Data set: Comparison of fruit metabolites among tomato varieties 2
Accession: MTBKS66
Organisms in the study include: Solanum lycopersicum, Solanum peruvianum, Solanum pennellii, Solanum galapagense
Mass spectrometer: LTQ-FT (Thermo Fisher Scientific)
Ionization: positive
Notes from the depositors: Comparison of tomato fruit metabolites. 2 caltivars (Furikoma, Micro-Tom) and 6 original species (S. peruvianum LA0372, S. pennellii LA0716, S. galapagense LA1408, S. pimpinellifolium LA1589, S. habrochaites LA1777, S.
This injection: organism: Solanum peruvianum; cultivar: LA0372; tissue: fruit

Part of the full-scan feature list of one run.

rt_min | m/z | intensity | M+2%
0.19 | 311.002 | 5.5e4 | -
0.27 | 308.001 | 4.6e5 | -
0.42 | 308.001 | 4.4e5 | -
0.57 | 308.002 | 4.6e5 | -
0.70 | 308.001 | 4.5e5 | -
0.75 | 311.995 | 1.2e5 | -
0.75 | 311.002 | 6.3e4 | -
0.78 | 235.181 | 2.8e5 | -
0.78 | 609.292 | 6.4e4 | -
0.86 | 308.001 | 6.0e5 | 85
0.86 | 311.995 | 1.6e5 | -
0.96 | 309.999 | 3.5e5 | -
1.11 | 308.002 | 3.9e5 | -
1.14 | 235.181 | 2.2e5 | -
1.29 | 609.287 | 1.2e6 | -
1.29 | 310.000 | 4.9e5 | -
1.29 | 311.997 | 1.5e5 | -
1.45 | 235.181 | 2.3e5 | -
1.53 | 310.000 | 3.8e5 | -
1.53 | 610.291 | 3.2e5 | -
1.53 | 311.997 | 1.3e5 | -
1.66 | 235.181 | 2.4e5 | -
1.81 | 235.181 | 2.6e5 | -
1.81 | 267.951 | 6.7e4 | -
1.84 | 308.001 | 5.7e5 | -
1.84 | 265.954 | 7.6e4 | -
1.84 | 609.291 | 7.4e4 | -
2.04 | 376.039 | 6.4e4 | -
2.07 | 309.998 | 5.3e5 | -
2.14 | 308.001 | 3.9e5 | -
2.27 | 308.002 | 6.0e5 | -
2.30 | 609.282 | 2.3e6 | 7
2.30 | 810.419 | 1.8e6 | -
2.30 | 235.181 | 4.3e5 | -
2.30 | 311.995 | 2.6e5 | 7
2.30 | 267.951 | 1.1e5 | -
2.30 | 818.418 | 9.9e4 | -
2.30 | 378.036 | 8.3e4 | -
2.30 | 540.615 | 7.5e4 | -
2.32 | 308.001 | 9.4e5 | 92
2.32 | 265.954 | 1.1e5 | -
2.32 | 610.274 | 1.1e5 | -
2.32 | 1102.710 | 8.9e4 | -
2.32 | 376.039 | 7.6e4 | -
2.32 | 553.265 | 6.1e4 | -
2.53 | 235.181 | 2.5e5 | -
2.68 | 308.001 | 4.3e5 | -
2.68 | 265.954 | 5.9e4 | -
2.87 | 309.998 | 4.0e5 | -
2.87 | 235.181 | 2.3e5 | -
2.87 | 311.996 | 1.2e5 | -
2.89 | 308.001 | 4.5e5 | -
2.89 | 609.292 | 5.8e4 | -
2.97 | 235.181 | 2.2e5 | -
3.18 | 308.001 | 4.2e5 | 91
3.23 | 235.181 | 2.0e5 | -
3.34 | 308.001 | 3.7e5 | -
3.36 | 309.999 | 2.9e5 | -
3.52 | 308.001 | 4.0e5 | -
3.54 | 311.995 | 1.2e5 | -
3.75 | 265.954 | 6.1e4 | -
3.81 | 308.002 | 3.9e5 | -
3.83 | 235.181 | 2.6e5 | -
3.83 | 609.291 | 6.6e4 | -
3.86 | 308.001 | 5.3e5 | 84
4.28 | 308.002 | 3.7e5 | -
4.28 | 311.996 | 1.1e5 | -
4.33 | 310.000 | 3.3e5 | -
4.33 | 610.291 | 2.8e5 | -
4.41 | 235.181 | 2.4e5 | -
4.46 | 311.996 | 1.2e5 | -
4.57 | 309.998 | 3.9e5 | -
4.65 | 235.181 | 2.2e5 | -
4.73 | 235.181 | 2.5e5 | -
4.81 | 309.998 | 3.6e5 | -
4.89 | 308.001 | 5.4e5 | 89
4.89 | 235.181 | 2.7e5 | -
4.89 | 311.995 | 1.5e5 | -
4.89 | 265.954 | 7.2e4 | -
4.89 | 609.291 | 6.6e4 | -
4.89 | 267.951 | 5.9e4 | -
5.00 | 235.181 | 2.2e5 | -
5.05 | 308.001 | 5.8e5 | -
5.05 | 309.998 | 5.1e5 | 19
5.05 | 235.181 | 2.8e5 | -
5.05 | 378.036 | 6.4e4 | -
5.19 | 309.998 | 3.7e5 | -
5.22 | 609.291 | 5.7e4 | -
5.25 | 610.290 | 2.6e5 | -
5.28 | 235.181 | 2.3e5 | -
5.36 | 610.290 | 3.0e5 | -
5.36 | 311.997 | 1.1e5 | -
5.45 | 308.002 | 3.6e5 | -
5.79 | 235.181 | 3.2e5 | -
5.90 | 308.002 | 3.9e5 | -
5.95 | 309.999 | 3.4e5 | -
6.09 | 309.998 | 6.1e5 | 31
6.09 | 267.951 | 7.1e4 | -
6.09 | 309.005 | 6.6e4 | -
6.12 | 811.924 | 2.2e5 | -
6.12 | 818.418 | 9.1e4 | -
6.24 | 487.166 | 1.8e5 | -
6.24 | 327.118 | 1.2e5 | -
6.24 | 325.103 | 5.6e4 | -
6.32 | 204.087 | 7.0e4 | -
6.32 | 380.032 | 6.5e4 | -
6.38 | 810.415 | 1.3e5 | -
6.41 | 381.079 | 1.4e5 | -
6.44 | 723.196 | 7.8e4 | -
6.44 | 380.032 | 7.6e4 | -
6.49 | 204.087 | 6.9e4 | -
6.52 | 685.239 | 3.2e5 | 6
6.52 | 269.087 | 8.0e4 | -
6.52 | 667.229 | 7.9e4 | -
6.52 | 1369.471 | 7.7e4 | 24
6.52 | 523.186 | 7.5e4 | -
6.52 | 388.181 | 6.5e4 | -
6.56 | 343.123 | 2.9e5 | -
6.56 | 1027.355 | 2.0e5 | 14
6.56 | 326.116 | 1.8e5 | -
6.56 | 649.218 | 1.4e5 | -
6.56 | 505.176 | 1.1e5 | -
6.56 | 847.292 | 6.2e4 | -
6.68 | 360.150 | 1.9e5 | -
6.68 | 702.266 | 1.1e5 | -
6.71 | 677.180 | 2.6e5 | -
6.71 | 335.064 | 2.0e5 | -
6.71 | 138.055 | 5.9e4 | -
6.74 | 381.079 | 9.2e4 | -
6.77 | 543.132 | 7.4e4 | -
6.80 | 522.203 | 1.2e5 | -
6.83 | 235.180 | 2.3e5 | -
6.83 | 380.032 | 8.8e4 | -
6.86 | 607.171 | 9.2e4 | -
6.86 | 249.206 | 6.1e4 | -
6.92 | 235.180 | 2.1e5 | -
6.92 | 571.234 | 7.5e4 | -
7.04 | 235.180 | 2.1e5 | -
7.09 | 339.092 | 2.0e5 | -
7.09 | 256.081 | 1.4e5 | -
7.09 | 305.086 | 1.2e5 | -
7.12 | 340.123 | 6.3e4 | -
7.24 | 308.090 | 5.2e5 | 5
7.32 | 308.091 | 5.1e5 | 5
7.61 | 380.031 | 9.7e4 | -
7.64 | 610.284 | 1.4e5 | -
7.80 | 235.181 | 1.8e5 | -
7.97 | 235.180 | 2.2e5 | -
8.14 | 235.181 | 1.9e5 | -
8.20 | 235.180 | 2.0e5 | -
8.39 | 235.180 | 2.1e5 | -
8.47 | 235.181 | 1.9e5 | -
8.58 | 218.066 | 6.5e4 | -
8.63 | 218.066 | 6.7e4 | -
8.66 | 235.180 | 2.0e5 | -
8.77 | 235.180 | 2.1e5 | -
8.85 | 235.180 | 2.1e5 | -
8.99 | 235.181 | 2.0e5 | -
9.16 | 378.035 | 3.1e5 | -
9.16 | 377.041 | 5.4e4 | 86
9.22 | 235.180 | 2.1e5 | -
9.25 | 210.061 | 8.1e4 | -
9.25 | 234.061 | 6.3e4 | -
9.59 | 235.180 | 2.1e5 | -
9.76 | 235.180 | 1.9e5 | -
9.79 | 380.032 | 9.1e4 | -
9.82 | 235.180 | 2.2e5 | -
9.88 | 308.091 | 1.4e6 | -
9.88 | 348.070 | 1.8e5 | -
9.88 | 339.092 | 6.7e4 | -
9.91 | 500.118 | 1.1e5 | -
10.02 | 210.061 | 1.1e5 | -
10.08 | 234.061 | 1.2e5 | -
10.11 | 234.061 | 1.4e5 | -
10.11 | 402.088 | 6.4e4 | -
10.11 | 193.034 | 6.2e4 | -
10.17 | 210.061 | 1.3e5 | -
10.17 | 234.061 | 1.2e5 | -
10.36 | 235.181 | 1.9e5 | -
10.60 | 811.416 | 9.0e4 | -
10.84 | 235.180 | 2.0e5 | -
11.01 | 810.916 | 2.0e5 | -
11.69 | 235.180 | 2.1e5 | -
11.72 | 286.103 | 1.9e5 | -
11.72 | 245.076 | 1.5e5 | -
11.75 | 245.077 | 1.1e5 | -
11.78 | 176.055 | 6.4e4 | -
11.87 | 339.155 | 6.1e4 | -
12.02 | 383.144 | 7.5e4 | -
12.05 | 235.180 | 2.0e5 | -
12.08 | 188.055 | 1.3e5 | -
12.08 | 380.032 | 7.8e4 | -
12.16 | 268.104 | 8.5e5 | -
12.16 | 339.155 | 3.9e5 | -
12.24 | 173.128 | 1.3e5 | -
12.46 | 284.099 | 7.0e5 | -
12.52 | 284.100 | 7.9e4 | -
12.55 | 464.158 | 1.5e5 | -
12.65 | 235.180 | 2.3e5 | -
13.00 | 235.180 | 2.2e5 | -
